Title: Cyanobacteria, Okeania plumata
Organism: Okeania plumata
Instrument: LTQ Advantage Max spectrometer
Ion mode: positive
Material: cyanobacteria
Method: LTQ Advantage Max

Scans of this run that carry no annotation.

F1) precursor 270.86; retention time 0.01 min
**25-100%** 258.126 / 256.169 / 253.317 / 242.954 / 228.982 / 207.237 / 189.207 / 183.160 / 147.169
**5-25%** 254.143 / 238.923 / 226.160 / 198.863 / 186.893 / 170.835 / 158.969 / 153.085 / 150.940 / 129.102 / 109.063

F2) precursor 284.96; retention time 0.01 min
**25-100%** 270.860 / 270.038 / 267.173 / 253.030 / 223.131 / 177.066
**5-25%** 279.048 / 248.829 / 238.881 / 235.172 / 229.202 / 223.962 / 208.949 / 187.100 / 171.144 / 161.106 / 121.040
**0-5%** 275.763 / 244.218 / 225.203 / 215.041 / 213.243 / 211.269 / 210.009 / 207.233 / 201.242 / 185.025 / 173.043 / 157.001 / 155.923 / 141.137 / 127.038 / 124.988 / 116.133 / 95.076 / 88.117

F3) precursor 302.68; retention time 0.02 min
**25-100%** 285.273 / 267.090 / 209.025 / 161.066
**5-25%** 291.305 / 274.866 / 274.241 / 271.236 / 265.179 / 261.290 / 257.216 / 251.801 / 247.243 / 244.168 / 229.150 / 224.052 / 219.174 / 203.802 / 188.795 / 177.086 / 143.967 / 133.116 / 109.044
**0-5%** 289.756 / 249.266 / 237.949 / 207.106 / 204.857 / 200.767 / 175.216 / 148.058 / 144.869 / 120.963

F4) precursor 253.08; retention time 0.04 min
**25-100%** 235.130 / 225.196 / 217.194
**5-25%** 247.855 / 247.239 / 195.171 / 193.132 / 179.173 / 139.065 / 136.899
**0-5%** 212.937 / 207.110 / 189.909 / 181.124 / 176.893 / 175.115 / 162.799 / 151.044 / 149.157 / 135.104 / 133.122 / 126.994 / 125.122 / 121.089 / 118.982 / 109.071 / 106.976 / 94.877 / 79.053

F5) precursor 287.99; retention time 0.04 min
**25-100%** 270.131 / 232.206 / 218.217 / 204.235 / 202.943 / 190.117 / 189.037 / 178.085 / 177.066 / 174.828 / 111.071
**5-25%** 274.015 / 269.251 / 263.147 / 245.167 / 244.004 / 231.016 / 220.262 / 219.066 / 216.924 / 214.183 / 202.140 / 184.996 / 176.215 / 162.125 / 128.901 / 112.888 / 111.904 / 107.995 / 92.108
**0-5%** 260.103 / 230.167 / 227.056 / 162.803 / 158.947 / 134.116

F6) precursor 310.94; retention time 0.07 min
**25-100%** 293.174 / 277.918 / 275.275 / 176.925
**5-25%** 301.843 / 299.280 / 290.796 / 288.261 / 282.851 / 278.808 / 269.039 / 261.866 / 255.067 / 253.317 / 241.029 / 239.128 / 231.006 / 210.970 / 208.981 / 205.818 / 199.043 / 198.177 / 185.119 / 165.174 / 161.106 / 135.122 / 132.864 / 109.079
**0-5%** 265.791 / 236.942 / 236.294 / 231.886 / 225.116 / 222.972 / 173.142 / 162.145

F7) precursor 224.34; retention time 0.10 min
**25-100%** 200.775 / 178.088 / 168.099
**5-25%** 206.062
**0-5%** 219.198 / 209.080 / 206.899 / 200.025 / 196.095 / 187.898 / 182.874 / 182.006 / 179.980 / 171.966 / 171.111 / 164.200 / 154.068 / 152.148 / 150.099 / 147.158 / 146.061 / 144.866 / 131.169 / 126.955 / 125.150 / 111.015 / 107.966 / 104.879 / 80.975 / 74.003

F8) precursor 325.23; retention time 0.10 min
**25-100%** 307.310 / 293.094
**5-25%** 319.120 / 316.175 / 308.309 / 306.341 / 297.308 / 296.695 / 294.984 / 289.152 / 287.176 / 284.183 / 275.257 / 265.860 / 265.143 / 248.800 / 235.141 / 230.042 / 217.072 / 216.144 / 198.928 / 189.214 / 174.036 / 160.974 / 149.101 / 135.105 / 126.920
**0-5%** 323.052 / 295.856 / 267.295 / 187.112 / 163.019

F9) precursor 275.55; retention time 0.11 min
**25-100%** 257.235 / 239.286 / 173.144 / 170.951 / 161.094 / 159.149 / 147.189 / 145.030 / 132.939 / 119.022 / 105.035
**5-25%** 233.256 / 230.231 / 215.270 / 211.112 / 201.134 / 199.082 / 186.958 / 183.142 / 175.008 / 169.187 / 161.921 / 160.126 / 157.016 / 149.067 / 143.031 / 133.975 / 131.177 / 121.121 / 117.041 / 107.095 / 95.037 / 91.018
**0-5%** 191.113 / 185.225 / 177.162

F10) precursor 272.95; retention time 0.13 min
**25-100%** 255.171
**5-25%** 258.023 / 251.179 / 245.159 / 244.077 / 236.936 / 227.210 / 217.158 / 214.928 / 203.213 / 195.787 / 187.026 / 176.829 / 173.126 / 157.066 / 156.169 / 145.041 / 95.076
**0-5%** 269.140 / 225.046 / 201.060 / 199.093 / 171.174 / 149.036 / 146.969 / 131.061 / 127.015 / 117.159 / 106.026 / 99.915 / 84.889

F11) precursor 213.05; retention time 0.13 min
**25-100%** 195.016 / 184.993 / 157.119 / 135.085
**5-25%** 209.069 / 202.761 / 196.231 / 168.185 / 154.953 / 133.130 / 121.079 / 109.053 / 85.122
**0-5%** 183.955 / 168.925 / 129.912 / 82.905 / 76.024

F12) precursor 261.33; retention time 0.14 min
**25-100%** 243.072 / 215.067 / 201.216 / 187.073 / 147.186 / 112.965 / 84.945
**5-25%** 205.236 / 203.229 / 199.057 / 185.135 / 183.189 / 178.946 / 176.904 / 173.122 / 166.959 / 160.901 / 149.064 / 145.038 / 123.141 / 121.115 / 114.953 / 109.054
**0-5%** 259.163 / 255.161 / 237.288 / 235.095 / 229.222 / 219.176 / 191.001 / 152.948 / 151.099 / 134.980 / 133.042 / 119.063 / 97.000

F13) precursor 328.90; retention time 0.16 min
**25-100%** 310.770 / 275.231 / 273.227 / 252.887 / 252.178 / 250.827
**5-25%** 326.986 / 320.301 / 310.129 / 304.815 / 300.327 / 297.277 / 291.321 / 282.139 / 270.313 / 269.084 / 235.066 / 225.020 / 211.181 / 209.229 / 193.084 / 173.002 / 126.950
**0-5%** 312.032 / 296.153 / 283.315 / 257.241 / 216.009 / 213.242 / 167.035

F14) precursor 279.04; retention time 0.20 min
**25-100%** 261.235 / 247.213 / 166.927 / 149.094
**5-25%** 277.141 / 264.218 / 263.221 / 257.163 / 245.175 / 236.959 / 235.075 / 233.149 / 223.056 / 221.246 / 217.235 / 215.199 / 197.241 / 179.149 / 156.984 / 147.153 / 137.127 / 122.958
**0-5%** 250.250 / 229.098 / 225.166 / 209.032 / 168.875 / 165.031 / 163.047 / 160.946 / 154.965 / 119.096

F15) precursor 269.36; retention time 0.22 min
**25-100%** 260.070 / 250.901 / 241.096 / 236.152 / 177.136 / 175.068 / 123.056
**5-25%** 264.936 / 258.170 / 241.961 / 221.848 / 217.847 / 205.057 / 195.093 / 174.116

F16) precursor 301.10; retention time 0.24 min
**25-100%** 283.281 / 272.305 / 255.078 / 217.100 / 175.060
**5-25%** 294.891 / 289.770 / 288.954 / 272.941 / 263.179 / 248.239 / 242.796 / 241.144 / 229.281 / 224.972 / 221.164 / 219.146 / 212.755 / 207.197 / 203.243 / 190.079 / 165.993 / 164.915 / 162.075 / 161.092 / 158.109 / 156.918 / 147.097 / 139.071 / 137.120 / 131.003 / 105.060 / 97.104
**0-5%** 291.756 / 277.983 / 163.068

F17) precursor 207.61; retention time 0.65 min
**25-100%** 190.173 / 137.039 / 109.051 / 95.026 / 80.978
**5-25%** 189.107 / 179.021 / 164.970 / 151.037 / 135.111 / 133.065 / 122.988 / 97.063 / 78.969 / 68.994 / 67.065
**0-5%** 201.255 / 192.216 / 179.899 / 175.180 / 164.091 / 162.980 / 160.978 / 149.155 / 144.853 / 139.844 / 120.923 / 110.898 / 109.984 / 104.998 / 93.105 / 88.941 / 83.007

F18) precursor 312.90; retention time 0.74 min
**25-100%** 204.897 / 204.252 / 149.027
**5-25%** 304.027 / 295.245 / 294.185 / 284.264 / 276.073 / 266.964 / 257.053 / 256.140 / 239.073 / 235.252 / 177.105 / 90.875
**0-5%** 289.301 / 285.349 / 281.099 / 280.346 / 276.961 / 275.202 / 273.981 / 268.739 / 265.987 / 263.281 / 243.093 / 211.002 / 199.252 / 163.107 / 151.073 / 121.090 / 109.140

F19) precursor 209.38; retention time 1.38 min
**25-100%** 207.761 / 207.036 / 200.068 / 191.042 / 180.980 / 166.937 / 153.035 / 138.862 / 135.133
**5-25%** 200.771 / 194.246 / 185.983 / 178.872 / 177.150 / 173.217 / 163.056 / 152.134 / 150.964 / 149.069 / 147.177 / 140.843 / 132.846 / 130.932 / 127.086 / 125.039 / 124.132 / 122.928 / 121.132 / 110.880 / 102.972 / 95.068 / 92.955 / 89.020 / 80.950
**0-5%** 174.882 / 81.931

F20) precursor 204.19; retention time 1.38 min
**25-100%** 198.896 / 198.205 / 180.854
**5-25%** 197.225 / 189.077 / 186.001 / 179.964 / 176.096
**0-5%** 201.195 / 192.798 / 191.887 / 186.986 / 182.223 / 144.119 / 116.013 / 105.019 / 85.974

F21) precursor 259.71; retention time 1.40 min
**25-100%** 255.901 / 251.183 / 240.965 / 236.840 / 235.970 / 231.102
**5-25%** 249.880 / 245.096 / 242.266 / 234.901 / 234.061 / 231.916 / 230.195 / 223.175 / 218.978 / 217.817 / 203.163 / 201.858 / 200.808 / 188.852 / 184.112
**0-5%** 114.971

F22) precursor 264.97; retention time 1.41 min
**25-100%** 247.124 / 246.282 / 176.824
**5-25%** 261.726 / 260.981 / 253.096 / 243.264 / 236.998 / 235.101 / 233.049 / 229.118 / 218.938 / 205.079 / 190.856 / 188.953 / 184.144 / 175.083 / 144.933
**0-5%** 259.031 / 258.003 / 256.914 / 236.260 / 231.966 / 219.933 / 204.236 / 201.012 / 176.099 / 158.914 / 143.096 / 118.944 / 96.961

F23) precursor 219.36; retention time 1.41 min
**25-100%** 142.885 / 130.078 / 124.963
**5-25%** 212.962 / 195.798 / 190.905 / 84.017
**0-5%** 214.870 / 212.119 / 202.116 / 201.073 / 196.852 / 190.233 / 184.055 / 173.100 / 156.045 / 119.876 / 119.057 / 101.902

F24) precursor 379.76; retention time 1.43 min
**25-100%** 370.936 / 361.121 / 348.294 / 347.139 / 298.008 / 218.195 / 217.147
**5-25%** 376.887 / 374.431 / 370.085 / 368.160 / 365.348 / 362.116 / 360.111 / 357.873 / 357.000 / 349.874 / 343.114 / 341.034 / 339.396 / 336.055 / 334.831 / 322.350 / 317.006 / 307.044 / 306.346 / 299.990 / 299.025 / 290.136 / 186.052

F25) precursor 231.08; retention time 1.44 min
**25-100%** 219.763 / 213.002 / 202.911 / 202.211 / 175.046 / 146.867
**5-25%** 222.279 / 216.235 / 209.827 / 209.152 / 200.795 / 198.956 / 192.157 / 188.949 / 187.092 / 184.807 / 173.043 / 172.061 / 154.958 / 154.041 / 137.035 / 129.940 / 128.945 / 94.951 / 83.983

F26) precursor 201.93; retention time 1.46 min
**25-100%** 142.995 / 59.925
**5-25%** 197.818 / 193.183 / 190.041 / 184.172 / 173.812 / 155.911 / 141.053 / 96.949
**0-5%** 190.994 / 187.203 / 185.136 / 178.868 / 176.072 / 175.031 / 172.014 / 159.950 / 157.893 / 147.089 / 145.845 / 130.081 / 100.084 / 98.029 / 87.952 / 85.977

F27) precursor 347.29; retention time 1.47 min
**25-100%** 314.075 / 288.092
**5-25%** 332.036 / 317.109 / 289.223 / 279.151 / 270.153 / 269.145 / 244.125
**0-5%** 337.937 / 333.201 / 329.108 / 318.177 / 315.216 / 301.158 / 297.080 / 296.067 / 285.172 / 271.024 / 258.159 / 257.109 / 255.066 / 245.068 / 241.194 / 229.137 / 216.178

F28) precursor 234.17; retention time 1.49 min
**25-100%** 217.040 / 216.135 / 205.981 / 196.183 / 188.139 / 174.061 / 172.106
**5-25%** 230.197 / 226.798 / 226.117 / 224.087 / 223.236 / 222.031 / 220.758 / 212.765 / 210.803 / 204.940 / 204.096 / 198.112 / 190.775 / 177.967 / 174.933 / 140.043 / 129.062 / 128.171 / 87.032 / 85.963
**0-5%** 232.050 / 231.087 / 199.156 / 183.010 / 153.123

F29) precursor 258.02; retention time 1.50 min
**25-100%** 247.745 / 234.766
**5-25%** 249.011 / 247.052 / 240.079 / 233.862 / 229.936 / 214.050
**0-5%** 255.157 / 245.910 / 242.848 / 241.043 / 226.210 / 222.177 / 216.919 / 187.163 / 172.108 / 171.077 / 128.995 / 128.046

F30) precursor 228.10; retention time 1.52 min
**25-100%** 200.115 / 142.103
**5-25%** 211.208 / 210.025 / 186.014 / 182.126
**0-5%** 215.885 / 213.172 / 196.252 / 192.099 / 187.914 / 168.046 / 116.157 / 96.087

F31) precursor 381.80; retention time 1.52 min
**25-100%** 374.226 / 373.252 / 372.275 / 369.260 / 366.718 / 364.219 / 363.138 / 359.265 / 352.677 / 350.405 / 349.055 / 334.893 / 300.280 / 219.080
**5-25%** 370.247 / 368.100 / 365.280 / 360.122 / 358.184 / 357.243 / 353.715 / 347.306 / 346.325 / 343.742 / 342.919 / 336.714 / 336.061 / 325.036 / 323.896 / 322.929 / 317.003 / 304.727 / 293.361 / 291.365 / 232.920 / 217.979

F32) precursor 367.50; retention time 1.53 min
**25-100%** 308.061 / 175.982
**5-25%** 358.071 / 309.150 / 219.080
**0-5%** 361.428 / 358.940 / 350.076 / 349.145 / 336.258 / 262.254 / 205.012 / 204.044 / 195.026 / 192.127 / 190.134 / 177.134

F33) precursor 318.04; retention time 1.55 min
**25-100%** 312.073 / 300.155 / 299.090 / 294.804 / 286.178 / 257.986
**5-25%** 312.714 / 306.775 / 305.706 / 293.922 / 293.061 / 285.219 / 282.141 / 272.095 / 271.234 / 259.127 / 245.095 / 244.104 / 229.755 / 229.020 / 214.165 / 147.921 / 128.853

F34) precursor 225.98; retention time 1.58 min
**25-100%** 220.059 / 211.923 / 211.006 / 209.160 / 208.033 / 202.943 / 201.975 / 194.156 / 182.211 / 165.836 / 149.880
**5-25%** 222.117 / 219.006 / 217.086 / 215.885 / 215.229 / 190.890 / 189.124 / 183.890 / 180.184 / 178.057 / 167.021 / 152.964 / 152.084 / 131.956 / 129.118 / 122.852 / 112.129 / 96.924

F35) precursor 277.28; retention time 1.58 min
**25-100%** 259.021 / 248.799 / 245.015 / 217.152
**5-25%** 265.088 / 263.952 / 262.311 / 253.747 / 246.004 / 240.816 / 235.849 / 231.092 / 228.010 / 198.903 / 188.790 / 174.882 / 170.971 / 165.905 / 160.002 / 158.912 / 122.858 / 104.906
**0-5%** 274.803 / 273.948 / 250.971 / 227.112 / 187.109 / 184.946

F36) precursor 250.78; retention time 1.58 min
**25-100%** 242.086 / 236.768 / 233.048 / 232.106 / 227.928 / 227.124 / 222.808 / 190.982 / 190.162
**5-25%** 247.797 / 242.812 / 240.816 / 240.134 / 239.092 / 236.075 / 235.195 / 226.003 / 221.031 / 220.153 / 218.080 / 215.103 / 208.206 / 207.132 / 205.019 / 204.041 / 189.037 / 187.036 / 174.197 / 164.854
**0-5%** 248.722 / 219.217 / 191.932 / 172.986 / 145.136 / 132.929 / 118.879

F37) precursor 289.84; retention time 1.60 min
**25-100%** 274.313 / 272.127 / 271.006 / 230.131 / 218.161 / 175.177
**5-25%** 289.844 / 283.758 / 282.983 / 277.815 / 269.298 / 262.046 / 260.202 / 259.144 / 258.195 / 257.160 / 255.092 / 254.134 / 248.788 / 247.851 / 246.909 / 246.111 / 245.057 / 244.194 / 231.142 / 229.125 / 220.924 / 212.123 / 203.851 / 201.035 / 200.114 / 185.967 / 172.143 / 146.936 / 144.015 / 116.147

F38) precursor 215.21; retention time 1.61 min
**25-100%** 210.889 / 209.825
**5-25%** 209.099
**0-5%** 212.890 / 211.860 / 205.788 / 204.914 / 204.045 / 200.978 / 198.185 / 196.958 / 192.902 / 191.853 / 186.855 / 183.867 / 182.957 / 162.982 / 156.925 / 156.093 / 154.880 / 138.937

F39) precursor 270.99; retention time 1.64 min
**25-100%** 265.219 / 261.762 / 253.011 / 250.971 / 239.213 / 210.945
**5-25%** 257.223 / 255.795 / 254.223 / 246.151 / 244.835 / 243.018 / 241.991 / 237.191 / 234.974 / 231.768 / 227.214 / 223.153 / 216.916 / 214.842 / 212.003 / 208.783 / 201.108 / 185.957 / 179.149 / 177.116 / 131.004

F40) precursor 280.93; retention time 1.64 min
**25-100%** 272.285 / 270.284 / 263.073 / 252.942 / 248.974 / 220.919
**5-25%** 275.873 / 274.706 / 273.077 / 267.886 / 265.838 / 264.192 / 261.947 / 258.938 / 252.074 / 251.189 / 250.289 / 247.195 / 236.106 / 234.761 / 219.163 / 217.051 / 204.763 / 190.925 / 184.993 / 181.984 / 164.009 / 137.167 / 120.058
